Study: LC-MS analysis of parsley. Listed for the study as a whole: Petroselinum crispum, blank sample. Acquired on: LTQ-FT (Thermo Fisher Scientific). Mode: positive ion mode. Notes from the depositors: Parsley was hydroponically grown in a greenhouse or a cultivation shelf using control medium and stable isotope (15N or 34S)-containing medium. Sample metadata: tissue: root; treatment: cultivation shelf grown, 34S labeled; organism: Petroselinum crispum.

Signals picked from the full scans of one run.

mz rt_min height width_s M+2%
610.566 87.09 1.2e5 28 -
574.376 87.09 9.3e4 18 -
691.488 87.09 9.0e4 23 -
544.366 87.09 8.4e4 19 -
1005.719 87.09 8.4e4 17 -
1195.840 87.09 7.7e4 19 -
809.562 87.09 7.6e4 20 -
728.464 87.09 7.1e4 23 -
1155.817 87.09 6.4e4 17 -
571.393 87.09 6.4e4 9 -
833.551 87.09 6.0e4 23 -
761.552 87.09 5.8e4 15 -
768.480 87.09 5.5e4 21 -
749.424 87.09 5.1e4 28 -
449.942 87.09 5.1e4 25 -
797.529 87.09 4.6e4 19 -
220.578 87.09 4.5e4 19 -
374.231 87.09 3.9e4 14 -
764.553 87.09 3.8e4 19 -
445.253 87.09 3.3e4 11 -
895.640 87.11 1.1e5 20 -
614.399 87.11 1.0e5 9 -
839.162 87.11 9.6e4 27 -
629.399 87.11 7.7e4 26 -
1118.867 87.11 7.3e4 15 -
368.608 87.11 6.9e4 21 -
713.436 87.11 6.6e4 20 -
842.110 87.11 6.1e4 27 -
797.627 87.11 6.0e4 31 -
699.514 87.11 5.8e4 24 -
832.665 87.11 5.4e4 11 -
517.469 87.11 5.3e4 9 -
520.967 87.11 4.9e4 12 -
448.539 87.11 4.9e4 24 -
750.988 87.11 4.7e4 14 -
934.658 87.11 4.6e4 17 -
359.722 87.11 4.4e4 21 -
339.211 87.11 4.3e4 27 -
302.211 87.11 4.1e4 12 -
709.452 87.11 3.8e4 24 -
583.384 87.11 3.7e4 11 -
401.193 87.14 1.1e5 8 -
429.315 87.14 1.1e5 22 -
805.560 87.14 8.2e4 22 -
729.490 87.14 6.3e4 23 -
694.499 87.14 6.0e4 18 -
745.538 87.14 5.5e4 28 -
748.530 87.14 5.1e4 12 -
1005.694 87.14 4.9e4 20 -
556.366 87.14 3.2e4 14 -
901.594 87.14 3.0e4 16 -
804.557 87.16 9.9e4 23 -
528.375 87.16 8.1e4 23 -
883.586 87.16 7.0e4 21 -
480.919 87.16 3.7e4 15 -
728.537 87.16 3.0e4 13 -
1039.796 87.18 6.9e4 28 -
394.923 87.18 5.5e4 8 -
397.241 87.18 5.4e4 7 -
387.232 87.18 4.5e4 11 -
368.596 87.18 4.2e4 9 -
989.641 87.18 3.2e4 12 -
856.665 87.20 7.1e4 22 -
460.758 87.20 4.3e4 11 -
374.233 87.23 1.1e5 14 -
601.396 87.23 8.4e4 7 -
552.874 87.23 5.9e4 13 -
863.546 87.23 5.0e4 16 -
710.427 87.23 3.1e4 9 -
713.513 87.25 5.8e4 9 -
471.269 87.25 4.8e4 6 -
424.269 87.25 4.1e4 10 -
259.169 87.27 6.2e4 10 -
319.190 87.27 3.0e4 12 -
379.206 87.27 2.8e4 9 -
233.044 87.27 2.7e4 12 -
851.419 87.30 5.4e4 17 -
327.271 87.30 4.8e4 82 -
546.385 87.30 3.3e4 6 -
917.557 87.32 7.3e4 14 -
410.254 87.32 4.9e4 12 -
846.464 87.32 3.3e4 11 -
954.370 87.32 2.7e4 15 -
468.259 87.35 1.2e5 21 -
657.378 87.35 5.2e4 14 -
424.269 87.35 4.5e4 10 -
355.190 87.35 4.4e4 16 -
611.228 87.35 3.8e4 13 -
675.389 87.38 6.2e4 19 -
327.271 87.38 4.2e4 29 -
918.485 87.40 1.2e5 17 17
695.319 87.40 4.6e4 10 -
696.301 87.40 3.0e4 13 -
285.204 87.40 3.0e4 12 -
923.441 87.43 1.3e5 20 20
489.189 87.43 6.2e4 26 -
939.414 87.43 4.9e4 15 -
373.201 87.46 4.8e4 20 -
415.211 87.49 5.1e4 26 -
502.642 87.49 2.9e4 15 -
614.365 87.55 3.9e4 12 -
886.458 87.63 4.5e4 16 17
891.414 87.66 3.3e4 14 -
614.318 87.66 3.3e4 14 -
552.891 87.66 2.9e4 10 -
460.233 87.69 3.0e4 26 -
437.236 87.72 3.7e4 10 -
614.327 87.72 3.6e4 13 -
691.114 87.72 3.2e4 17 -
457.162 87.77 6.8e4 17 -
552.913 87.83 4.1e4 16 -
998.454 87.83 2.8e4 20 -
643.363 87.86 8.0e4 27 12
614.346 87.86 4.9e4 22 -
647.280 87.86 4.8e4 25 -
403.203 87.86 4.7e4 11 -
691.138 87.86 4.3e4 8 -
464.264 87.86 3.0e4 10 -
441.188 87.88 9.5e4 34 -
419.199 87.88 4.2e4 25 -
502.656 87.88 2.8e4 8 -
614.356 87.91 5.1e4 8 -
503.275 87.91 5.1e4 23 -
691.147 87.91 4.3e4 11 -
272.076 87.91 4.2e4 16 -
552.922 87.91 4.2e4 8 -
473.253 87.93 5.3e4 21 -
489.260 87.93 4.0e4 21 -
860.392 87.93 3.9e4 31 -
655.266 87.93 3.9e4 23 -
1201.574 87.93 3.7e4 14 30
875.362 87.96 4.8e4 34 -
401.189 87.96 4.7e4 30 -
614.336 87.96 4.4e4 32 -
691.126 87.96 4.0e4 38 -
457.162 87.99 7.8e4 25 -
859.388 88.02 7.9e4 31 -
619.447 88.07 3.1e4 19 -
284.201 88.10 2.7e4 13 -
987.443 88.20 5.1e4 25 21
284.201 88.23 2.9e4 37 -
552.899 88.51 2.7e4 8 -
473.253 88.67 7.7e4 20 -
614.341 88.71 2.9e4 24 -
614.317 88.77 2.9e4 8 -
277.143 88.81 2.9e4 20 -
327.271 88.84 4.9e4 76 -
614.352 88.88 2.9e4 18 -
587.421 89.01 3.3e4 17 -
614.335 89.04 2.9e4 21 -
506.324 89.07 4.7e4 24 -
552.894 89.19 2.8e4 24 -
344.222 89.25 5.1e4 19 -
691.109 89.25 2.8e4 31 -
614.315 89.25 2.7e4 14 -
327.271 89.28 4.4e4 17 -
552.871 89.31 2.7e4 12 -
825.370 89.37 4.1e4 17 15
808.626 89.39 6.1e4 46 12
552.888 89.45 2.8e4 15 -
614.330 89.48 2.8e4 15 -
327.271 89.53 4.2e4 8 -
614.304 89.56 3.6e4 34 -
552.879 89.56 3.0e4 30 -
552.860 89.59 2.8e4 7 -
691.087 89.64 3.0e4 30 -
614.293 89.67 3.4e4 9 -
691.076 89.67 3.0e4 9 -
552.865 89.70 2.9e4 9 -
614.312 89.79 3.4e4 7 -
552.882 89.79 2.9e4 7 -
691.097 89.79 2.9e4 7 -
327.271 89.87 4.6e4 17 -
401.196 89.92 7.6e4 20 -
614.328 89.95 3.3e4 12 -
691.116 89.95 2.9e4 12 -
614.351 90.01 2.8e4 10 -
614.305 90.11 2.9e4 14 -
1017.689 90.11 2.8e4 29 23
614.322 90.22 3.5e4 16 -
327.271 90.25 4.5e4 32 -
1043.705 90.28 4.8e4 24 28
691.105 90.30 3.3e4 22 -
614.316 90.33 4.2e4 22 -
193.085 90.33 2.9e4 7 -
522.344 90.36 7.9e4 33 -
193.085 90.36 5.1e4 21 -
302.211 90.36 2.8e4 19 -
474.379 90.38 2.9e4 10 -
614.343 90.41 4.3e4 8 -
552.910 90.41 3.6e4 10 -
691.119 90.44 4.2e4 21 -
552.898 90.46 3.5e4 24 -
614.310 90.49 4.2e4 17 -
473.253 90.49 4.2e4 38 -
474.379 90.49 3.5e4 16 -
691.109 90.51 4.1e4 9 -
600.332 90.51 3.7e4 24 -
193.086 90.54 5.6e4 16 -
614.329 90.56 4.9e4 25 -
552.900 90.56 4.4e4 5 -
502.636 90.56 2.8e4 25 -
691.099 90.64 3.6e4 11 -
614.319 90.67 4.7e4 19 -
552.889 90.67 4.2e4 19 -
523.300 90.91 3.3e4 19 -
282.279 90.97 3.5e4 25 -
614.351 91.07 3.5e4 9 -
552.915 91.07 3.1e4 18 -
737.438 91.13 2.8e4 20 17
614.340 91.16 3.1e4 28 -
826.411 91.20 4.2e4 18 10
614.330 91.20 3.3e4 28 -
327.271 91.27 5.4e4 56 -
651.473 91.27 2.9e4 26 -
614.310 91.40 3.0e4 10 -
619.411 91.44 3.4e4 24 12
808.421 91.53 3.7e4 18 -
614.303 91.66 2.9e4 14 -
635.442 91.76 4.3e4 26 -
761.438 91.76 3.0e4 24 17
282.279 91.83 3.1e4 26 -
614.341 92.11 2.9e4 19 -
614.315 92.38 2.8e4 21 -
674.518 92.52 4.2e4 20 9
614.324 92.68 3.1e4 23 -
691.110 92.68 2.7e4 23 -
614.308 92.86 3.1e4 20 -
619.411 92.98 3.7e4 21 -
617.431 93.01 4.5e4 18 13
614.321 93.07 3.0e4 18 -
614.308 93.22 2.8e4 13 -
523.359 93.25 6.3e4 61 -
614.327 93.31 3.1e4 23 -
691.117 93.37 2.9e4 24 -
193.085 93.43 4.2e4 19 -
413.157 93.46 5.0e4 23 -
193.086 93.46 4.4e4 21 -
429.131 93.48 5.8e4 21 9
614.318 93.48 2.8e4 14 -
457.295 93.72 2.8e4 21 -
619.411 93.86 3.6e4 26 -
614.320 94.06 2.9e4 23 -
614.301 94.30 3.1e4 19 -
614.282 94.41 3.2e4 15 -
552.856 94.41 2.7e4 19 -
614.323 94.58 2.9e4 12 -
691.119 94.58 2.9e4 27 -
614.322 94.83 3.5e4 12 -
628.400 94.86 4.2e4 16 13
614.334 94.86 3.5e4 23 -
552.905 94.86 2.9e4 39 -
691.128 94.86 2.8e4 49 -
527.352 94.89 4.6e4 16 -
467.331 94.89 4.6e4 18 -
691.105 94.92 3.0e4 9 -
552.888 94.92 2.9e4 12 -
691.139 94.95 3.2e4 20 -
614.327 95.07 3.3e4 11 -
552.896 95.07 2.9e4 21 -
391.263 95.10 5.6e4 20 -
431.256 95.10 3.1e4 26 -
454.295 95.13 3.4e4 19 -
614.347 95.23 3.2e4 28 -
691.142 95.23 2.8e4 29 -
285.185 95.59 5.3e4 21 -
552.926 95.62 3.7e4 24 -
614.350 95.65 3.9e4 10 -
614.333 95.72 3.8e4 12 -
691.122 95.72 3.4e4 14 -
552.904 95.72 3.3e4 14 -
614.359 95.85 3.4e4 10 -
552.922 95.89 3.1e4 29 -
326.211 96.29 5.0e4 18 -
614.346 96.29 3.9e4 37 -
552.913 96.29 3.2e4 30 -
691.136 96.29 3.2e4 30 -
326.211 96.39 6.3e4 14 -
614.332 96.39 3.5e4 6 -
691.119 96.39 2.9e4 12 -
552.900 96.39 2.8e4 12 -
614.361 96.46 3.8e4 24 -
552.924 96.53 3.0e4 26 -
614.334 96.70 3.7e4 14 -
691.123 96.70 2.8e4 14 -
614.321 96.80 3.0e4 12 -
552.895 96.80 2.8e4 16 -
666.604 97.04 5.2e4 23 -
704.523 97.04 3.3e4 182 -
641.533 97.04 2.7e4 14 13
780.406 97.07 5.0e4 18 -
691.134 97.07 3.4e4 24 -
601.401 97.13 4.2e4 27 -
555.420 97.19 1.2e5 13 9
810.416 97.22 8.1e4 22 15
614.320 97.22 3.5e4 11 -
631.411 97.22 3.3e4 24 -
691.114 97.22 2.9e4 23 -
471.362 97.34 5.5e4 16 -
614.338 97.34 4.2e4 41 -
691.125 97.34 3.8e4 16 -
552.904 97.34 3.5e4 20 -
286.217 97.34 2.8e4 20 -
531.383 97.37 1.1e5 16 7
817.577 97.37 4.4e4 16 -
944.717 97.37 4.0e4 18 24
572.410 97.37 3.8e4 12 -
489.373 97.37 3.5e4 18 -
877.598 97.40 9.5e4 14 21
632.431 97.40 5.9e4 16 -
389.247 97.43 3.4e4 22 -
691.129 97.46 3.5e4 7 -
619.447 97.49 3.9e4 22 -
552.879 97.55 2.9e4 9 -
327.271 97.65 7.9e4 416 -
614.322 97.65 4.0e4 19 -
679.432 97.65 3.9e4 29 -
552.891 97.65 3.5e4 13 -
691.109 97.65 3.5e4 13 -
614.345 97.71 3.9e4 54 -
691.135 97.71 3.1e4 23 -
445.249 97.78 3.6e4 18 -
803.386 97.91 4.1e4 22 -
691.120 97.94 3.1e4 10 -
611.184 98.08 5.2e4 103 -
552.892 98.08 2.7e4 14 -
614.320 98.17 3.0e4 45 -
691.118 98.27 3.0e4 16 -
600.418 98.30 4.0e4 21 18
489.227 98.40 4.4e4 17 -
614.310 98.43 3.8e4 13 -
691.092 98.43 3.0e4 11 -
552.877 98.43 2.9e4 33 -
552.885 98.47 3.5e4 29 -
691.105 98.47 3.3e4 33 -
614.326 98.56 3.8e4 9 -
552.895 98.56 3.3e4 9 -
691.115 98.56 3.2e4 11 -
677.380 98.59 2.7e4 17 -
794.422 98.69 3.4e4 50 -
614.351 98.69 3.3e4 7 -
552.920 98.69 3.2e4 13 -
614.346 98.81 3.0e4 10 -
552.893 98.84 3.3e4 10 -
691.127 98.91 3.0e4 25 -
552.890 99.20 3.9e4 11 -
233.044 99.26 3.5e4 23 -
1314.073 99.29 3.4e4 35 -
599.409 99.32 8.3e4 31 -
952.844 99.32 6.1e4 35 -
233.044 99.32 6.0e4 12 -
310.236 99.32 3.1e4 6 -
1286.168 99.32 2.7e4 12 -
614.310 99.34 9.6e4 11 -
327.271 99.34 8.6e4 18 -
552.880 99.34 7.9e4 6 -
369.170 99.34 7.8e4 17 -
502.620 99.34 5.2e4 8 -
372.329 99.34 4.3e4 17 -
286.216 99.34 3.6e4 8 -
1073.837 99.34 3.3e4 33 -
801.656 99.34 3.3e4 6 -
425.296 99.34 3.2e4 11 -
999.782 99.37 9.3e4 37 -
661.385 99.37 3.1e4 14 -
614.352 99.39 6.5e4 13 -
576.507 99.39 3.0e4 18 -
659.519 99.39 2.9e4 20 -
756.572 99.42 1.1e5 17 -
552.890 99.42 7.7e4 9 -
870.763 99.42 6.6e4 27 -
644.591 99.42 5.5e4 31 -
1382.170 99.42 5.0e4 24 -
520.715 99.42 3.4e4 29 -
907.628 99.42 2.9e4 16 -
282.279 99.44 1.1e5 21 -
517.718 99.44 9.9e4 35 -
923.708 99.44 8.8e4 14 30
691.109 99.44 8.5e4 11 -
747.089 99.44 6.6e4 31 -
675.751 99.44 6.5e4 31 -
679.524 99.44 6.1e4 19 -
942.720 99.44 5.9e4 14 -
518.464 99.44 5.3e4 33 -
286.216 99.44 4.9e4 7 -
1096.935 99.44 4.7e4 19 -
394.925 99.44 4.4e4 17 -
966.121 99.44 4.1e4 26 -
483.722 99.44 3.8e4 31 -
518.838 99.44 3.7e4 29 -
1105.761 99.44 3.7e4 24 -
668.610 99.44 3.7e4 27 -
921.475 99.44 3.6e4 29 -
681.455 99.44 3.5e4 18 -
1343.879 99.44 3.4e4 26 -
1168.893 99.44 3.4e4 13 -
1254.003 99.44 3.2e4 13 49
1348.916 99.44 2.8e4 24 -
519.963 99.44 2.8e4 29 -
600.413 99.44 2.7e4 30 -
